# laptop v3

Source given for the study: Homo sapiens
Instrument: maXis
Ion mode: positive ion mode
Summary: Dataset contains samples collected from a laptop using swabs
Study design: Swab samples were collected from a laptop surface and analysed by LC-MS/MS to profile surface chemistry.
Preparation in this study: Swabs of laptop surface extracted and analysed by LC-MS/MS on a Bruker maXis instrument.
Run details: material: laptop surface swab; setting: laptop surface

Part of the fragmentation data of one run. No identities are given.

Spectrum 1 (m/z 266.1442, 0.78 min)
"ProductMz","RA %"
"266.1465","100"
"249.1457","71"
"158.0395","53"
"183.1010","53"
"141.1385","50"
"191.0599","50"
"146.0856","46"
"186.0793","46"
"169.8126","43"
"75.9192","42"
"82.0991","42"
"121.9305","41"
"173.0724","41"
"149.1003","40"
"165.0902","40"
"179.1019","40"
"232.8472","40"
"153.0818","39"
"245.8218","39"
"263.8687","39"
"64.8872","37"
"128.0706","37"

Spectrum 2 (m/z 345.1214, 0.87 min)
"ProductMz","RA %"
"183.0986","100"
"163.0753","51"
"153.0560","28"
"185.0809","24"
"105.0349","19"
"144.0639","13"
"157.0785","13"
"125.0639","13"
"170.0574","13"
"57.0726","12"
"151.1835","12"
"184.0991","11"
"153.0794","11"
"193.9790","11"
"133.0119","11"
"312.1476","11"
"141.0912","10"
"167.0641","10"
"189.9922","10"
"206.0449","10"
"342.3415","10"
"217.0869","10"

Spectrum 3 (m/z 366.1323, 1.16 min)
"ProductMz","RA %"
"183.0971","100"
"209.0772","90"
"233.0737","58"
"363.2173","51"
"205.0833","45"
"226.0671","45"
"243.1108","45"
"209.1041","43"
"255.1624","43"
"151.0320","41"
"188.0676","41"
"275.0479","41"
"167.1053","40"
"227.0818","40"
"190.0115","39"
"291.1393","39"
"100.0863","38"
"181.0121","38"
"182.0677","38"
"276.9773","38"
"105.9509","37"
"292.0867","37"

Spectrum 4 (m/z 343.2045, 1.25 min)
"ProductMz","RA %"
"183.0987","100"
"105.0330","21"
"163.0761","16"
"157.0828","10"
"195.0944","8"
"184.1041","7"
"181.0789","6"
"203.0173","6"
"107.0898","5"
"158.0970","5"
"201.1083","5"
"241.0131","5"
"65.0667","5"
"223.0876","4"
"185.1093","4"
"144.9795","4"
"177.9883","4"

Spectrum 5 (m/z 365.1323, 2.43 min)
"ProductMz","RA %"
"365.1364","100"
"167.0711","26"
"168.0704","17"
"299.0498","12"
"251.1261","12"
"169.0566","11"
"191.0846","11"
"144.0838","11"
"209.0795","11"
"247.1702","11"
"268.9706","10"
"164.0474","10"
"205.0836","10"
"232.9865","10"
"240.0784","10"
"195.0779","10"
"204.9558","10"
"262.2622","10"
"252.1123","10"
"289.0187","10"
"347.1575","10"
"69.9061","9"

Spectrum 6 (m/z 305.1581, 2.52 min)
"ProductMz","RA %"
"137.0593","100"
"122.0359","77"
"94.0383","39"
"305.1574","34"
"123.0434","28"
"181.0639","25"
"141.0662","15"
"152.0590","14"
"130.0743","14"
"153.0679","12"
"194.0826","11"
"212.0564","10"
"217.1395","10"
"290.0169","10"
"154.0698","10"
"170.0717","10"
"106.1391","10"
"121.9062","10"
"268.1267","10"
"84.9870","9"
"92.0482","9"
"133.0301","9"

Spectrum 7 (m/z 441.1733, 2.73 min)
"ProductMz","RA %"
"441.1738","100"
"241.1385","32"
"253.1345","27"
"209.0751","21"
"252.1329","19"
"182.0570","17"
"225.0726","16"
"242.1452","16"
"185.0437","16"
"204.0738","16"
"283.1524","16"
"268.1335","12"
"133.0624","12"
"203.0560","12"
"193.1380","12"
"351.2175","11"
"281.1695","11"
"105.0685","11"
"158.1196","11"
"278.8867","11"
"62.9934","11"
"205.0799","11"

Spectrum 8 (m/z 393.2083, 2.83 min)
"ProductMz","RA %"
"393.2066","100"
"209.0760","12"
"219.0968","11"
"167.0711","11"
"151.0806","8"
"189.0940","8"
"133.0989","8"
"109.0972","7"
"127.0777","7"
"190.0942","7"
"162.0788","7"
"250.1302","7"
"95.9968","7"
"270.0642","7"
"110.8760","7"
"221.0797","7"
"237.1266","7"
"192.1056","7"
"349.1807","7"
"124.9896","6"
"162.0559","6"
"125.0972","6"

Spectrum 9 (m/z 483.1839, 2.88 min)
"ProductMz","RA %"
"483.1838","100"
"481.2577","63"
"283.1505","27"
"209.0732","25"
"265.1411","19"
"282.1364","18"
"297.1729","17"
"295.1519","17"
"307.0979","16"
"323.1257","15"
"281.1355","15"
"297.1224","14"
"210.1031","12"
"239.1181","11"
"297.1640","11"
"116.0844","11"
"162.0641","11"
"269.1757","11"
"296.1234","11"
"239.1022","11"
"298.0874","11"
"465.2308","11"

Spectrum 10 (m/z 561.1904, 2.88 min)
"ProductMz","RA %"
"561.1926","100"
"398.1292","34"
"399.1448","31"
"281.1378","29"
"307.1156","23"
"283.1537","22"
"411.1117","21"
"249.1102","18"
"185.0441","15"
"213.0766","15"
"251.0963","15"
"182.0431","15"
"513.2863","15"
"137.0366","14"
"155.1139","14"
"333.1318","14"
"168.0315","14"
"309.1428","14"
"120.0818","14"
"153.0962","14"
"232.7374","14"
"283.1259","14"

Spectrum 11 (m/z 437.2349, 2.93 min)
"ProductMz","RA %"
"437.2357","100"
"251.1321","13"
"267.1476","12"
"124.9883","9"
"95.8976","9"
"60.8916","9"
"191.0955","9"
"313.1214","9"
"262.9939","8"
"97.0969","8"
"172.0535","8"
"293.1443","8"
"150.0657","8"
"175.0377","8"
"182.0542","8"
"217.0429","8"
"162.0974","8"
"231.9135","8"
"144.0567","7"
"199.0353","7"
"199.1167","7"
"206.0965","7"

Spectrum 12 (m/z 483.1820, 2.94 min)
"ProductMz","RA %"
"483.1831","100"
"481.2604","80"
"194.0761","22"
"267.1549","20"
"225.1090","19"
"137.0589","18"
"283.1439","17"
"163.0380","17"
"207.1030","13"
"303.0957","12"
"285.1141","12"
"281.1273","12"
"246.9110","12"
"167.0718","12"
"265.1392","12"
"281.1625","12"
"178.0531","11"
"297.1140","11"
"239.1221","11"
"107.0877","11"
"238.1076","11"
"141.1053","10"

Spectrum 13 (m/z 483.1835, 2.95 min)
"ProductMz","RA %"
"483.1846","100"
"481.2610","53"
"267.1562","11"
"267.0987","10"
"297.1183","9"
"223.0783","8"
"149.0906","8"
"137.0595","8"
"205.0681","7"
"122.0346","7"
"240.1188","7"
"266.1039","7"
"138.0620","6"
"265.0956","6"
"193.0639","6"
"222.0674","6"
"283.1482","6"
"281.1330","6"
"283.0921","6"
"197.0933","6"
"211.0723","6"
"184.0703","5"

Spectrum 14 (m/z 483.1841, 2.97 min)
"ProductMz","RA %"
"481.2621","100"
"483.1820","23"
"137.0592","14"
"267.1553","12"
"297.1151","10"
"265.0884","7"
"239.1213","7"
"268.1580","6"
"147.0434","6"
"285.1112","5"
"298.1106","5"
"177.0172","4"
"190.0579","4"
"94.0360","4"
"221.0594","4"
"240.1327","4"

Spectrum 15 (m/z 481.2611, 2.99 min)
"ProductMz","RA %"
"481.2599","100"
"137.0571","16"
"267.1551","8"
"137.0827","7"
"205.0847","6"
"193.1102","6"
"221.0571","6"
"222.0686","6"
"115.0510","5"
"268.1642","5"
"151.0380","5"
"161.0594","5"
"97.0264","5"
"310.0956","5"
"238.0585","5"
"251.1283","4"
"479.3249","4"
"285.1084","4"
"83.0169","4"
"225.1094","4"
"151.0954","4"
"157.0834","4"

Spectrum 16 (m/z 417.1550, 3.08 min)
"ProductMz","RA %"
"167.0676","100"
"155.0594","30"
"181.0480","28"
"219.0916","27"
"117.0716","26"
"147.0472","26"
"415.1583","24"
"66.0019","21"
"181.0896","20"
"92.0311","19"
"156.0931","19"
"119.0493","18"
"230.1363","18"
"345.1248","18"
"329.1630","18"
"104.0541","17"
"144.0734","17"
"229.1088","17"
"250.1147","17"
"123.0510","17"
"168.0727","17"
"139.9221","17"

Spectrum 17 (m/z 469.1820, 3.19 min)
"ProductMz","RA %"
"191.0822","100"
"175.0840","46"
"267.1581","44"
"307.1324","25"
"467.2576","23"
"325.1431","20"
"268.1574","18"
"109.0641","17"
"151.0369","15"
"192.0833","15"
"231.0590","14"
"451.2668","13"
"147.0933","13"
"173.0728","13"
"249.1488","13"
"311.1431","12"
"289.1183","12"
"155.1110","11"
"205.1035","11"
"104.1086","11"
"107.0508","10"
"164.1700","10"

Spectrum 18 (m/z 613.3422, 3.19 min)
"ProductMz","RA %"
"613.3384","100"
"369.2263","64"
"181.0501","53"
"267.1533","37"
"367.2110","27"
"297.1697","18"
"341.1984","17"
"268.1586","17"
"293.1378","15"
"307.1538","15"
"351.2124","14"
"377.1662","13"
"125.0640","13"
"367.1680","13"
"370.2257","13"
"368.2100","11"
"127.0107","11"
"234.1113","11"
"294.1532","11"
"335.1527","11"
"325.1868","10"
"371.1345","10"

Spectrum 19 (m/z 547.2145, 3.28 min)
"ProductMz","RA %"
"547.2153","100"
"267.1561","68"
"285.1349","45"
"307.1497","38"
"305.1299","24"
"319.1469","22"
"301.0983","20"
"183.0858","20"
"137.0570","17"
"283.1502","16"
"269.1468","15"
"263.1551","15"
"384.2191","15"
"271.1011","14"
"351.1723","13"
"279.0458","13"
"147.0793","13"
"156.1427","12"
"224.0926","12"
"287.1306","12"
"354.1523","12"
"384.0865","12"

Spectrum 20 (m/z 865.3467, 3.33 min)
"ProductMz","RA %"
"603.2036","100"
"285.1313","33"
"604.2072","32"
"441.1546","10"
"440.1343","9"
"286.1330","9"
"605.2048","6"
"283.1561","6"
"291.1150","5"
"185.0390","5"
"442.1528","4"

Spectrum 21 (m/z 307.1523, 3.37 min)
"ProductMz","RA %"
"307.1502","100"
"291.1623","11"
"289.1469","11"
"220.1035","9"
"305.1287","9"
"226.1539","8"
"175.0190","8"
"107.0823","8"
"182.0490","7"
"123.9812","7"
"220.2776","7"
"115.0544","6"
"158.0896","6"
"156.1082","6"
"249.1284","6"
"145.0586","6"
"160.0483","6"
"163.1220","6"
"131.0834","6"
"172.1137","6"
"220.0445","6"
"288.2017","6"

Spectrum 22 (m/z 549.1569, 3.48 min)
"ProductMz","RA %"
"549.1557","100"
"367.2086","12"
"307.1486","10"
"365.1914","9"
"181.0494","8"
"247.1339","8"
"291.1193","8"
"277.1046","7"
"305.1368","7"
"167.0779","6"
"160.1294","6"
"239.1269","6"
"222.1520","6"
"137.0521","6"
"251.1234","6"
"349.1327","6"
"365.2366","6"
"211.9924","5"
"405.1233","5"
"493.2841","5"
"209.0524","5"
"262.1468","5"

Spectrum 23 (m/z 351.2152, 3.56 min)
"ProductMz","RA %"
"351.2134","100"
"333.2008","25"
"167.0716","20"
"219.1309","15"
"349.1934","15"
"228.1558","14"
"177.0822","11"
"145.1088","10"
"294.2997","10"
"96.0409","10"
"203.0900","10"
"273.0596","10"
"293.1707","10"
"100.9715","9"
"124.0498","9"
"129.0717","9"
"196.1118","9"
"337.1041","9"
"187.0463","9"
"194.1452","9"
"196.9900","9"
"281.1060","9"

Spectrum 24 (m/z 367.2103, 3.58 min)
"ProductMz","RA %"
"367.2074","100"
"251.1255","76"
"365.1921","59"
"349.1998","46"
"293.1342","23"
"309.1660","20"
"195.0838","18"
"156.1353","17"
"233.1146","17"
"265.1414","15"
"178.0784","14"
"249.1509","14"
"291.1578","14"
"350.2043","13"
"203.0785","13"
"154.8459","12"
"307.1587","12"
"137.0613","12"
"190.0806","12"
"195.1049","12"
"99.0465","11"
"111.0584","11"

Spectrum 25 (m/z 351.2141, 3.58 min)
"ProductMz","RA %"
"351.2136","100"
"333.2108","18"
"293.1742","15"
"147.0820","12"
"349.1640","10"
"163.1108","8"
"183.0989","8"
"251.1282","8"
"299.1601","7"
"148.9909","7"
"159.0961","7"
"131.0924","6"
"153.0965","6"
"159.0108","6"
"181.1050","6"
"121.0734","6"
"189.1680","6"
"131.0013","6"
"145.1016","6"
"276.1238","6"
"125.0906","6"
"160.9878","6"

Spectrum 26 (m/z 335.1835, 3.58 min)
"ProductMz","RA %"
"335.1832","100"
"171.1251","31"
"227.0666","31"
"123.0447","29"
"205.0328","20"
"315.1585","19"
"183.0514","19"
"131.0514","18"
"215.1604","18"
"121.0647","18"
"177.8264","18"
"314.1039","18"
"105.0337","18"
"160.1060","18"
"170.8272","18"
"172.1318","18"
"290.9728","17"
"156.1030","17"
"223.1464","17"
"246.1492","17"
"187.1087","17"
"306.2210","17"

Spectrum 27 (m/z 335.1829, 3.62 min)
"ProductMz","RA %"
"335.1840","100"
"167.0724","24"
"229.0455","19"
"174.9556","17"
"313.1284","16"
"333.1773","16"
"198.0658","15"
"179.0057","15"
"137.0549","15"
"208.0219","15"
"168.0241","14"
"197.0261","14"
"191.1056","14"
"223.1292","14"
"109.0661","14"
"166.0754","14"
"194.1229","14"
"98.9744","13"
"167.0974","13"
"233.0473","13"
"274.1777","13"
"234.1628","13"

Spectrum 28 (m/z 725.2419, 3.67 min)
"ProductMz","RA %"
"725.2403","100"
"133.0652","14"
"383.1514","12"
"723.3690","11"
"335.1872","10"
"351.2117","10"
"367.1158","10"
"175.1069","9"
"453.2938","9"
"183.1164","9"
"351.1714","8"
"349.2014","8"
"181.0484","8"
"325.1703","8"
"321.1707","8"
"123.0464","8"
"287.0819","7"
"334.1787","7"
"405.1815","7"
"185.0203","6"
"205.1169","6"
"584.8330","6"

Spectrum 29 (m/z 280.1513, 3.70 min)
"ProductMz","RA %"
"107.0490","100"
"133.0621","33"
"108.0522","26"
"132.0539","24"
"131.0543","20"
"147.0831","20"
"235.1038","20"
"151.0374","17"
"117.0673","16"
"145.0990","16"
"105.0716","15"
"160.0429","13"
"172.0977","12"
"123.0461","12"
"94.0410","12"
"145.0633","12"
"157.0160","12"
"168.0549","11"
"116.0546","11"
"136.0438","11"
"207.1021","11"
"102.0411","11"

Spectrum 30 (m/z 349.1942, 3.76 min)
"ProductMz","RA %"
"349.1974","100"
"333.2013","34"
"157.1073","28"
"143.0801","26"
"144.0517","23"
"173.0622","21"
"305.1810","19"
"119.0779","18"
"304.2345","18"
"347.1788","18"
"165.1219","17"
"136.0728","17"
"101.0596","16"
"119.0473","16"
"146.0716","16"
"223.0518","16"
"105.0732","16"
"127.0534","16"
"162.1042","16"
"101.0256","15"
"145.0671","15"
"195.1010","15"
